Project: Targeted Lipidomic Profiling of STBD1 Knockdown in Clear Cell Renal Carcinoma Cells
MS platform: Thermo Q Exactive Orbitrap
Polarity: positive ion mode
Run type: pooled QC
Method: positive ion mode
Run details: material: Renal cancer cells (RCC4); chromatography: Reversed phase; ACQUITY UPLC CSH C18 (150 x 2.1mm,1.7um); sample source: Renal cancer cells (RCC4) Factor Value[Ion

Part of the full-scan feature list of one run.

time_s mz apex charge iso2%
837 245.066 1.7e5 - -
837 355.070 1.4e5 - -
837 977.317 1.4e5 - -
837 244.818 1.3e5 - -
837 608.634 1.2e5 - -
837 1003.206 1.1e5 - -
837 290.269 1.0e5 - -
837 339.290 8.5e4 - -
837 603.535 7.3e4 - -
837 272.970 6.8e4 - -
837 630.616 6.7e4 - -
837 209.153 6.7e4 - -
837 377.326 5.7e4 - -
837 356.910 5.4e4 - -
837 208.133 5.2e4 - -
837 396.910 5.2e4 - -
839 676.661 5.9e5 1 -
839 658.650 5.7e5 1 9
839 856.679 1.6e5 1 -
839 286.238 8.9e4 - -
839 894.692 8.3e4 - -
839 800.691 7.9e4 - -
839 241.180 7.7e4 - -
839 235.206 7.4e4 - -
839 245.138 6.3e4 - -
839 685.552 6.1e4 - -
839 610.185 5.7e4 1 -
839 310.236 4.9e4 - -
839 369.352 4.7e4 - -
839 523.473 4.1e4 - -
839 762.595 3.8e4 - -
842 822.718 2.1e5 1 -
842 577.520 6.4e4 1 -
842 935.679 5.7e4 1 -
844 751.765 8.0e5 1 -
844 688.600 7.2e5 1 13
844 694.682 6.5e5 1 -
844 737.750 5.6e5 1 -
844 852.646 5.0e5 1 15
844 840.729 4.1e5 1 22
844 874.627 3.2e5 1 -
844 708.698 2.7e5 - -
844 723.734 2.1e5 - -
844 740.615 2.0e5 1 -
844 730.586 1.7e5 - -
844 656.632 1.5e5 1 -
844 614.624 1.1e5 - -
844 942.615 1.0e5 1 -
844 689.643 8.8e4 - -
844 949.697 7.4e4 1 -
844 792.814 5.6e4 - -
844 1010.602 5.4e4 - -
844 924.742 4.5e4 - -
844 761.221 4.1e4 - -
844 473.266 3.7e4 - -
844 270.243 3.7e4 - -
844 280.235 3.7e4 - -
845 932.587 4.8e4 - -
845 277.216 4.0e4 - -
847 712.682 6.8e4 - -
847 734.664 5.7e4 - -
847 702.638 4.7e4 - -
849 690.582 1.3e5 1 -
849 695.538 4.7e4 - -
850 819.634 1.2e5 1 16
850 814.679 7.0e4 1 -
850 835.608 4.0e4 1 -
855 1519.424 5.5e4 - -
855 1517.425 4.8e4 - -
859 801.660 6.8e4 1 -
859 944.742 3.7e4 1 -
860 960.786 3.2e5 1 -
860 700.659 2.5e5 1 -
860 678.678 2.1e5 1 18
860 938.804 9.9e4 - -
860 814.677 5.2e4 - -
860 845.650 3.9e4 1 -
862 864.728 2.4e5 1 -
862 719.776 1.6e5 1 -
862 686.643 1.4e5 1 -
862 842.745 1.2e5 1 -
862 646.651 5.7e4 - -
864 612.645 7.7e5 1 11
864 690.617 1.4e5 1 -
864 994.296 1.3e5 1 97
864 817.611 1.2e5 1 -
864 795.630 6.0e4 - -
864 593.672 5.9e4 1 -
864 812.655 5.6e4 - -
865 986.801 3.1e5 1 20
865 964.820 7.6e4 1 -
865 982.785 4.6e4 1 -
865 946.808 3.9e4 - -
867 744.685 9.6e4 1 -
867 704.693 5.4e4 1 -
869 718.669 6.2e4 1 -
874 686.643 6.0e5 1 10
874 664.661 2.3e5 1 -
874 646.650 2.2e5 1 -
874 716.653 1.5e5 - -
874 844.680 4.3e4 - -
875 579.619 2.1e5 - -
875 833.648 1.1e5 - -
875 834.651 1.1e5 - -
875 220.935 5.1e4 - -
875 350.267 5.0e4 - -
875 692.522 4.1e4 - -
875 858.731 4.0e4 - -
877 1095.324 8.8e5 - -
877 1039.270 5.4e5 1 62
877 1053.298 5.4e5 - -
877 1055.392 5.3e5 1 49
877 1069.314 3.9e5 1 52
877 1068.313 3.6e5 - -
877 1038.274 2.9e5 - -
877 355.070 2.3e5 - -
877 263.820 2.1e5 - -
877 1077.225 2.0e5 1 -
877 1037.269 1.8e5 - -
877 216.923 1.8e5 - -
877 1051.338 1.6e5 - -
877 429.089 1.6e5 - -
877 1076.226 1.5e5 - -
877 264.070 1.4e5 - -
877 828.694 1.4e5 1 -
877 263.570 1.4e5 - -
877 1075.224 1.3e5 - -
877 1056.480 1.1e5 - -
877 556.443 8.5e4 1 -
877 445.120 8.4e4 - -
877 658.510 8.2e4 - -
877 854.708 8.1e4 - -
877 430.914 7.7e4 - -
877 482.856 7.3e4 - -
877 963.710 7.0e4 - -
877 265.216 6.8e4 - -
877 283.263 6.6e4 - -
877 488.395 6.5e4 - -
877 253.179 6.4e4 - -
877 369.351 6.4e4 - -
877 414.868 6.2e4 - -
877 241.222 6.1e4 - -
877 439.382 5.9e4 - -
877 363.310 5.9e4 - -
877 666.507 5.6e4 - -
877 243.123 5.5e4 - -
877 215.128 5.3e4 - -
877 835.242 5.3e4 - -
877 242.121 5.1e4 - -
877 225.184 5.0e4 - -
877 206.190 4.9e4 - -
877 385.294 4.8e4 - -
877 465.453 4.5e4 - -
877 477.380 4.5e4 - -
877 408.368 3.9e4 - -
877 789.621 3.9e4 - -
878 453.229 5.8e5 - -
878 503.977 1.6e5 - -
878 250.988 1.3e5 - -
878 972.771 1.2e5 - -
878 237.185 1.1e5 - -
878 352.898 9.9e4 - -
878 278.893 9.3e4 - -
878 362.926 8.9e4 - -
878 314.269 8.6e4 - -
878 420.885 7.7e4 - -
878 686.440 7.3e4 - -
878 285.242 6.8e4 - -
878 243.941 6.2e4 - -
878 241.216 5.8e4 - -
878 299.185 5.6e4 - -
878 342.308 5.5e4 - -
878 884.748 4.7e4 - -
878 280.890 4.5e4 - -
878 719.742 4.4e4 - -
878 565.640 4.2e4 - -
878 576.419 4.1e4 - -
878 346.881 4.0e4 - -
878 225.148 3.8e4 - -
878 239.200 3.7e4 - -
880 701.606 3.0e5 1 -
880 977.727 1.9e5 1 -
882 675.591 3.8e5 1 -
882 727.622 1.7e5 1 -
882 633.580 4.3e4 - -
882 722.667 4.2e4 - -
885 578.625 7.2e4 - -
885 605.551 5.5e4 - -
885 859.664 3.9e4 1 -
887 988.818 8.5e4 - -
887 926.759 7.6e4 1 22
887 765.616 4.0e4 - -
888 777.745 2.3e5 1 -
888 874.727 1.2e5 1 21
888 972.773 7.0e4 - -
890 900.743 3.5e5 1 18
890 688.658 1.1e5 - -
890 666.677 1.1e5 - -
890 922.725 5.7e4 1 24
890 758.701 4.5e4 - -
